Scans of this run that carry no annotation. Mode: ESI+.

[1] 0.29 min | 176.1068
top at m/z 70.0719.
high at m/z 113.0757.
mid at m/z 172.9566, 143.0258, 136.9361, 130.1015, 116.0764, 101.0138, 98.9795.
low at m/z 173.0357, 161.0341, 159.0797, 154.9460, 149.0139, 131.0260, 131.0065, 119.0236, 118.9268, 114.0592, 113.0125, 105.0084, 84.9649.

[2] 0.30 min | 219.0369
top at m/z 147.0188, 129.0075, 119.0245.
high at m/z 143.0239, 131.0240, 101.0135.
mid at m/z 173.0334, 172.9570, 162.9983, 161.0334, 155.0228, 154.9476, 149.0169, 148.0211, 137.0336, 131.0084, 130.0087, 113.0134, 111.0103, 103.0107, 102.0149, 84.9658.

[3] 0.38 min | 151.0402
top at m/z 105.0091, 86.9988.
high at m/z 128.0235, 68.9889.
mid at m/z 146.0337, 123.0190, 118.0407, 110.0403, 110.0144, 100.0287, 96.9938, 88.9960, 87.9988, 82.0192.
low at m/z 135.0340, 129.0240, 124.9990, 124.0211, 110.9827, 106.0072, 98.9849, 61.0193.

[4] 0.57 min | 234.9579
top at m/z 234.9549.
mid at m/z 216.9455, 203.9434, 198.9333, 169.9356, 98.9814, 86.1024, 84.9652.
low at m/z 232.9646, 204.9452, 203.0589, 201.9284, 188.9299, 186.9403, 185.9330, 183.9179, 180.9248, 159.0023, 158.9310, 146.0646, 143.0056, 128.9903.

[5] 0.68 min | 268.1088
top at m/z 136.0668.
high at m/z 234.9557, 152.0605.
mid at m/z 266.1933, 248.9701, 221.1683, 218.9580, 137.1114, 84.0877.
low at m/z 252.9668, 201.9259, 198.9398, 152.9601, 137.0511, 110.0768, 70.0723.

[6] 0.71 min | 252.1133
top at m/z 234.9556.
high at m/z 136.0667.
mid at m/z 235.9534, 216.9421, 137.0502.
low at m/z 234.9074, 217.9431, 203.9420, 198.9331, 174.9873, 162.0847, 148.0697, 130.0921, 129.1047, 119.0402, 84.9643, 84.0868.

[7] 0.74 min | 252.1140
top at m/z 234.9545, 136.0668.
mid at m/z 235.9559, 216.9432, 198.9348, 137.0510.
low at m/z 248.9434, 236.9513, 175.1214, 167.9228, 165.0578, 162.0753, 125.0785, 84.0843, 84.0498.

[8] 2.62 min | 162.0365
top at m/z 144.0502, 116.0542.
high at m/z 134.0651, 89.0448.
mid at m/z 160.0438, 148.0145, 146.0644, 145.0556, 133.0581, 128.0324, 119.0241, 117.0592, 91.0610.
low at m/z 154.0477, 148.0464, 142.9912, 117.0405, 107.0540, 106.0692, 104.0551, 92.0562, 84.9664.

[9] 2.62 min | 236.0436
top at m/z 162.0598.
mid at m/z 220.0320, 216.9460, 198.9363, 174.0295, 161.0536, 144.0492, 134.0673.
low at m/z 228.0607, 208.0317, 203.9419, 202.0229, 200.0077, 185.9327, 183.9157, 178.0546, 176.0756, 163.0637, 156.9760, 148.0458, 133.0568, 116.0551.

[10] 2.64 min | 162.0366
top at m/z 116.0553.
high at m/z 144.0492, 134.0647.
mid at m/z 146.0641, 145.0555, 117.0603, 107.0541, 89.0442.
low at m/z 160.0469, 148.0420, 148.0138, 143.0418, 133.0596, 128.0318, 119.0244, 116.0324, 106.0717, 105.0480, 104.0567, 92.0542, 91.0599, 79.0606.

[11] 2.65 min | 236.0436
top at m/z 162.0597.
mid at m/z 220.0328, 210.0476, 198.9342, 144.0497, 134.0656.
low at m/z 228.0600, 226.0214, 218.0227, 216.9442, 208.0336, 203.9441, 202.0219, 201.9296, 200.0036, 192.0369, 190.0223, 174.0258, 163.0599, 145.0532, 136.0782, 116.0540.

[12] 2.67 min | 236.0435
top at m/z 162.0596.
mid at m/z 210.0477, 144.0494, 134.0644.
low at m/z 233.9928, 228.0591, 220.0319, 218.0127, 217.9941, 216.9435, 208.0685, 208.0336, 208.0146, 205.9980, 202.0213, 200.0058, 192.0380, 174.0257, 163.0627, 148.0469, 146.0643, 116.0541.

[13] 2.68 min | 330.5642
top at m/z 162.0598.
high at m/z 282.0320.
mid at m/z 264.0215, 256.0536, 238.0425, 220.0323.
low at m/z 300.0416, 283.0355, 265.0282, 254.0368, 246.0116, 236.0277, 228.0584, 218.0169, 210.0485, 208.0646, 202.0213, 192.0382, 190.0542, 163.0628, 144.0504, 134.0649.

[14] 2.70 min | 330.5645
top at m/z 162.0598.
high at m/z 282.0322.
mid at m/z 264.0219, 256.0530, 246.0109, 238.0415, 220.0323, 210.0466, 202.0227.
low at m/z 300.0392, 283.0353, 254.0372, 236.0290, 228.0590, 218.0176, 208.0650, 192.0373, 190.0540, 174.0258, 163.0627, 144.0489, 134.0649.

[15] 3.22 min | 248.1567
top at m/z 225.0957.
high at m/z 155.1231.
mid at m/z 226.0981, 210.0730, 131.0544, 112.1180, 107.0541, 84.0879.
low at m/z 229.2067, 212.1803, 207.0865, 197.1318, 197.0998, 181.0701, 179.0900, 156.1270, 154.0812, 120.0607, 119.0536, 113.0763, 103.0616, 91.0600.

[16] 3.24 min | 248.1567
top at m/z 225.0955.
high at m/z 155.1230.
mid at m/z 226.1012, 210.0718, 131.0540, 120.0625, 113.0765, 112.1170, 107.0544, 84.0870.
low at m/z 241.0446, 223.0319, 207.0850, 205.0227, 182.0758, 179.0915, 178.0817, 141.0737, 119.0543, 105.0508, 103.0598, 91.0601.

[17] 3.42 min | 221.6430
top at m/z 107.0546.
high at m/z 162.0606.
mid at m/z 206.1213, 176.9873, 174.9890, 158.9773, 144.0497.
low at m/z 207.1267, 203.9873, 194.9961, 177.9862, 163.0626, 134.0623, 133.1074, 116.0559.

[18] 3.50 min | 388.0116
top at m/z 235.0031.
mid at m/z 388.0117, 236.0064.
low at m/z 319.1753, 238.0065, 236.9981, 212.0084, 177.0153, 126.0275, 108.0170.

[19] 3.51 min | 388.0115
top at m/z 235.0037.
mid at m/z 388.0119, 236.9972, 236.0061, 126.0275.
low at m/z 346.9023, 336.9137, 319.1719, 318.9071, 238.0033, 224.1427, 212.0073, 193.9988, 193.9781, 178.0154, 177.0157, 130.0679, 86.1006.

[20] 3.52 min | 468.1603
top at m/z 468.1595.
high at m/z 443.9704.
mid at m/z 206.1207.
low at m/z 461.9795, 455.2519, 446.9680, 445.9637, 444.9715, 443.9197, 426.9571, 425.9564, 403.1746, 307.2026, 250.1484, 249.1047, 236.1330, 235.1452, 207.9616, 137.0643, 110.0763, 107.0552, 86.1018.

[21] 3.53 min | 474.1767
top at m/z 474.1759.
high at m/z 472.2831, 455.2569, 206.1217.
mid at m/z 250.1480, 236.1323, 137.0646.
low at m/z 472.1553, 456.2619, 324.2360, 307.2051, 306.2205, 294.2206, 277.1965, 243.1367, 237.1380, 220.1346, 207.1256, 187.1531, 120.0848, 107.0568, 86.1041.

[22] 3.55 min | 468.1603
top at m/z 468.1594.
mid at m/z 443.9676, 206.1222.
low at m/z 465.2000, 461.9783, 455.2530, 445.9699, 444.9716, 425.9608, 352.0781, 324.2296, 294.2225, 263.0793, 250.1492, 247.0882, 236.1328, 181.9884, 177.0577, 159.0957, 149.0657, 120.0861, 86.1016.

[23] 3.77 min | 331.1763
top at m/z 331.1757, 259.1555.
mid at m/z 260.1595.
low at m/z 287.2079, 280.0519, 269.1903, 189.0434, 159.1286, 107.0908, 107.0555.

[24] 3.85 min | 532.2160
top at m/z 532.2188.
low at m/z 530.1940, 529.2004, 385.2630, 329.1835, 263.1437, 245.1567, 201.1324, 200.1460, 185.1694, 183.1184, 180.1046, 173.1348, 163.1272, 159.0976, 156.0844, 130.0912, 120.0846, 116.0761, 110.0762, 86.1024, 84.0877.

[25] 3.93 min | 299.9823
top at m/z 235.0034.
high at m/z 243.9989, 225.9889, 207.9781, 193.9766, 177.0163.
mid at m/z 281.0085, 236.0069, 189.9676.
low at m/z 292.9771, 283.9764, 262.0084, 245.9949, 245.0016, 237.0000, 227.9853, 226.9924, 208.9818, 203.0314, 195.9732, 194.9809, 178.0187.

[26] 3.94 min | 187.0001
top at m/z 177.0168, 173.0036, 164.0229, 163.9967.
high at m/z 174.9909, 154.9932, 97.0172.

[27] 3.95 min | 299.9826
top at m/z 243.9993, 235.0033, 225.9889.
high at m/z 207.9781, 193.9776, 177.0165.
mid at m/z 281.0088, 236.0067, 189.9679.
low at m/z 292.9771, 283.9745, 282.0109, 262.0083, 245.0025, 236.9999, 227.9855, 226.9925, 208.9808, 203.0313, 196.0103, 194.9803, 178.0178.

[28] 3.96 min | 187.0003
top at m/z 177.0188.
high at m/z 174.9881, 173.0014, 164.0204, 163.9980, 125.0122, 122.9738.
mid at m/z 176.0113, 138.9699, 72.9488.

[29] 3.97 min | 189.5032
top at m/z 177.0170, 173.0041, 163.9991.
high at m/z 164.0208.
mid at m/z 176.0108, 174.0038, 165.0253, 154.9897, 125.0113, 97.0165.
low at m/z 186.9990, 177.9893, 164.9955, 163.9715, 150.0046, 120.0496, 59.0011.

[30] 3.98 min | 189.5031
top at m/z 177.0165, 173.0025.
high at m/z 164.0199, 163.9986.
mid at m/z 187.0000, 177.9970, 176.0090, 156.0072, 154.9937, 125.0102, 97.0148.
low at m/z 174.0016, 151.0120, 148.0116, 146.0092, 145.9907, 144.0096, 111.0055, 59.0008, 56.9745.

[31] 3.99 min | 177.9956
top at m/z 174.9891, 164.0203, 163.9982.
high at m/z 176.0117, 173.0037, 159.0080, 154.9925, 150.0071, 125.0099, 120.0865.

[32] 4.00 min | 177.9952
top at m/z 174.9908.
high at m/z 176.0072, 173.0007, 164.0227, 159.0075, 158.9814, 156.9823, 97.0159.

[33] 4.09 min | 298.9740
top at m/z 278.9925, 243.9989, 225.9889.
high at m/z 235.0030, 207.9786, 189.0172.
mid at m/z 279.9960, 260.9825, 236.0093, 232.9883, 193.9761, 189.9679, 181.9777, 177.0164.
low at m/z 290.9605, 280.9936, 233.9900, 230.9346, 214.9218, 208.9839, 182.9821, 84.9648.

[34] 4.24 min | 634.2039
top at m/z 536.2376.
high at m/z 537.2407.
mid at m/z 534.2218.
low at m/z 555.2477, 554.2468, 552.2285, 540.2356, 538.2384, 535.2261, 522.2485, 518.2255, 345.1474.

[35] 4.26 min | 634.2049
top at m/z 536.2375.
mid at m/z 537.2407, 534.2219.
low at m/z 554.2482, 552.2339, 538.2366, 535.2234, 518.2308, 345.1466.

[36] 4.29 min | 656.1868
top at m/z 656.1857, 536.2365.
high at m/z 638.1766, 613.2010, 537.2396, 534.2216.
mid at m/z 654.1667, 639.1802, 614.1972, 613.6971, 604.1951, 595.6932, 554.2393, 540.2364, 538.2329, 524.2496, 520.2344, 462.2701, 345.1500.
low at m/z 542.2496, 518.2396, 337.2586.

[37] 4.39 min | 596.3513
top at m/z 344.1754.
high at m/z 593.3340, 345.1798, 343.1684.
mid at m/z 594.3375, 470.2660, 469.2571, 468.2506, 462.2695.
low at m/z 596.3527, 471.2694, 463.2722, 346.1839, 337.2555, 319.2461, 227.1475, 126.0271.

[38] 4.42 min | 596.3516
top at m/z 344.1758.
high at m/z 593.3350, 462.2706, 345.1801, 343.1687.
mid at m/z 594.3376, 470.2664, 469.2581, 468.2504, 463.2731, 337.2564.
low at m/z 596.3539, 480.2837, 471.2677, 464.2709, 346.1841, 338.2601, 319.2455, 227.1483, 213.1684, 208.0682, 126.0275.

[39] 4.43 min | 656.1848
top at m/z 656.1856.
high at m/z 638.1780, 536.2375.
mid at m/z 654.1770, 639.1741, 613.7065, 613.1932, 604.6966, 554.2511, 542.2518, 538.2441, 537.2362, 534.2223, 472.2496, 346.1562, 345.1490.
low at m/z 604.1891, 558.2330, 535.2255, 518.2323, 500.2215, 281.0120.

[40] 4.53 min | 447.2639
top at m/z 447.2596, 375.2382.
mid at m/z 376.2433.
low at m/z 445.2656, 351.1914, 253.2034, 227.1857, 187.1497, 161.1387, 156.0845, 134.0313, 124.0825, 109.1089, 95.0909, 93.0772.

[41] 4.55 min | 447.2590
top at m/z 447.2578, 375.2385.
mid at m/z 376.2430.
low at m/z 445.2585, 395.2986, 369.1980, 351.1867, 325.1211, 324.1499, 253.1969, 225.1620, 159.1217, 156.0833, 147.1241, 143.0906, 140.1094, 137.0639, 131.0908, 124.0812, 123.1243.

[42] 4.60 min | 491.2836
top at m/z 491.2852, 419.2654.
mid at m/z 420.2690, 369.1961, 351.1895.
low at m/z 489.3221, 421.2651, 387.2062, 370.2042, 361.2220, 352.1949, 349.1688, 333.1748, 287.1845, 247.0875, 233.1696, 199.1508, 187.1546, 163.1178, 159.1237, 149.0987, 110.0784.

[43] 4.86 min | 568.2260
top at m/z 527.2005.
high at m/z 545.2109, 447.2447, 429.2342, 411.2233.
mid at m/z 546.2147, 528.2045, 509.1892, 491.1818, 465.2542, 448.2482, 430.2355, 412.2274, 393.2122.
low at m/z 551.2366, 547.2129, 529.2059, 510.1940, 471.2997, 466.2551, 394.2131, 355.2657.

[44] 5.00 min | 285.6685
top at m/z 224.1286, 215.1238.
high at m/z 233.1341, 206.1185.
mid at m/z 271.1237, 269.1107, 251.0989, 203.1056, 200.1178, 197.1111, 196.1015, 191.1096, 187.1102, 161.1369, 159.1224, 147.1227, 145.1063, 143.0594, 133.1065, 119.0909, 105.0753, 81.0763.

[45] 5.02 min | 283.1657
top at m/z 224.1295.
high at m/z 215.1246, 206.1185.
mid at m/z 271.1241, 269.1095, 235.0036, 233.1355, 218.1313, 200.1192, 197.1114, 196.1132, 187.1095, 178.1010, 161.1374, 159.1216, 145.1067, 131.0920, 107.0917, 105.0758, 95.0913.
low at m/z 157.1074, 143.0630.

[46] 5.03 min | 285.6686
top at m/z 224.1288, 215.1239.
high at m/z 206.1185.
mid at m/z 269.1091, 251.1001, 233.1346, 203.1077, 203.0642, 200.1190, 197.1129, 187.1112, 161.1347, 159.1214, 147.1228, 145.1057, 107.0912, 105.0746, 95.0925.
low at m/z 271.1233, 196.0984, 133.1058, 119.0905.

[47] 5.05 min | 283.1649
top at m/z 224.1290, 215.1229.
high at m/z 206.1200.
mid at m/z 269.1931, 269.1102, 253.1150, 234.9989, 233.1363, 205.1183, 200.1154, 196.1144, 191.1087, 187.1086, 178.1033, 173.1368, 167.0463, 159.1226, 147.1209, 119.0903, 105.0754, 95.0929, 93.0756.

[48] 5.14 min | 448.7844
top at m/z 447.2447.
high at m/z 429.2331.
mid at m/z 430.2363, 411.2236, 355.2659, 159.1203.
low at m/z 447.1752, 446.7819, 446.2871, 445.2298, 437.2808, 373.2759, 356.2694, 337.2563, 213.1699, 195.1398, 161.1398, 149.1376, 147.1192, 135.1221, 133.1062, 95.0915.

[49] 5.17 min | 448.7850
top at m/z 447.2432.
high at m/z 429.2337, 355.2671.
mid at m/z 446.2784, 430.2410, 411.2262, 173.1387, 159.1209, 140.1118, 135.1213, 95.0902.
low at m/z 419.2664, 373.2718, 356.2756, 337.2613, 253.1962, 171.1211, 161.1411, 124.0809, 121.1055, 107.0909, 93.0745.

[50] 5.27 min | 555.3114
top at m/z 555.3093.
mid at m/z 553.2961, 333.2116, 189.1674, 130.0549, 119.0911.
low at m/z 473.3267, 465.2489, 457.3327, 455.3191, 443.3150, 413.2372, 394.2953, 378.2710, 243.1537, 147.0525, 145.1070, 144.1060, 130.0930, 105.0751, 91.0618, 81.0775.

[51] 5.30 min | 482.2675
top at m/z 335.1921.
high at m/z 353.2042, 317.1834.
mid at m/z 336.1951, 289.1936, 188.1464, 176.1112, 158.1020.
low at m/z 355.2060, 354.2016, 337.1944, 331.0822, 318.1851, 290.1982, 245.1689, 241.1620, 169.1381, 162.1173, 135.1209, 132.0851, 120.0860, 86.1031.

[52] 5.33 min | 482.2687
top at m/z 335.1926.
high at m/z 353.2018.
mid at m/z 354.2035, 317.1799.
low at m/z 371.2201, 355.2038, 339.1859, 337.1994, 337.1671, 336.1949, 318.1876, 290.1996, 289.1893, 241.1577, 211.1502, 188.1495, 176.1125, 175.1518, 162.1158, 158.1003, 145.1032, 120.0873.

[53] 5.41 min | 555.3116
top at m/z 555.3112.
mid at m/z 455.3114, 333.2105, 144.1080, 85.0343.
low at m/z 553.2545, 512.2074, 472.3185, 457.3300, 454.3032, 453.2962, 394.2932, 274.1131, 243.1519, 203.1859, 189.1691, 183.0704, 161.1327, 133.1058, 130.0910, 122.0325, 119.0903.

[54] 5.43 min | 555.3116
top at m/z 555.3113.
high at m/z 455.3119.
mid at m/z 457.3305, 456.3214, 454.3038, 333.2098, 144.1092, 131.0751, 85.0329.
low at m/z 553.2603, 511.3389, 473.3234, 458.3405, 431.2509, 413.2344, 378.2677, 334.2136, 274.1149, 189.1713, 183.0698, 164.0431, 130.0906.

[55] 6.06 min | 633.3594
top at m/z 633.3611.
mid at m/z 130.0922.
low at m/z 563.3760, 536.2354, 456.3175, 411.2551, 274.1143, 183.0710, 145.1095, 144.1087, 135.1234, 131.0920, 119.0916, 86.1033, 85.0342.

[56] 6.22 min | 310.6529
top at m/z 266.0377.
high at m/z 248.0280, 238.0444.
mid at m/z 240.0562, 230.0163, 222.0506, 220.0321, 204.0362, 202.0215, 185.1354, 159.1223, 105.0745.
low at m/z 284.0512, 267.0414, 254.2076, 227.1842, 221.0391, 213.1676, 199.1576, 186.0245, 147.1207, 131.0923.

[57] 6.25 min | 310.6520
top at m/z 266.0384, 248.0270.
high at m/z 240.0567, 238.0420, 230.0146, 222.0489, 204.0372, 202.0234.
mid at m/z 284.0498, 267.0403, 227.1846, 220.0343, 199.1515, 186.0258, 161.1390, 147.1220, 145.1060, 131.0889, 119.0918, 107.0918.
low at m/z 213.1694, 184.0113.

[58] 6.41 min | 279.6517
top at m/z 184.0788.
high at m/z 198.9716, 149.0184, 136.9379, 131.0063, 125.0052, 112.9961, 104.1124.
mid at m/z 228.9786, 216.9845, 192.9145, 190.9681, 180.9598, 174.9063, 172.9562, 162.9482, 154.9455, 139.0365, 118.9279, 95.0932, 86.1021, 81.0775.

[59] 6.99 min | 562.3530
top at m/z 562.3547.
high at m/z 526.3428.
mid at m/z 526.8398.
low at m/z 527.3505, 515.3185, 131.0758.

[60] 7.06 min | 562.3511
top at m/z 562.3531.
low at m/z 533.8518, 526.8363, 526.3493.

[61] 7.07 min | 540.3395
top at m/z 540.3406.
low at m/z 511.3408, 504.3274, 331.2187.

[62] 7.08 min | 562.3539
top at m/z 562.3535.
low at m/z 526.3482.

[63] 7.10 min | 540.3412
top at m/z 540.3408.
low at m/z 504.3332.

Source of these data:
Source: Mus musculus
MS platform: impact
Method: LC-MS C18 positive ESI, maXis Impact
Material: feces
Treatment: Trypanosoma cruzi infection (CL+Luc)
Time: day 14 post-infection
Health: Chagas disease (infected)
Infection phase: post
Latitude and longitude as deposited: 32.84 N, 117.26 W
Extract: 50% methanol
Tags: Chagas, fecal, Trypanosoma cruzi
Repository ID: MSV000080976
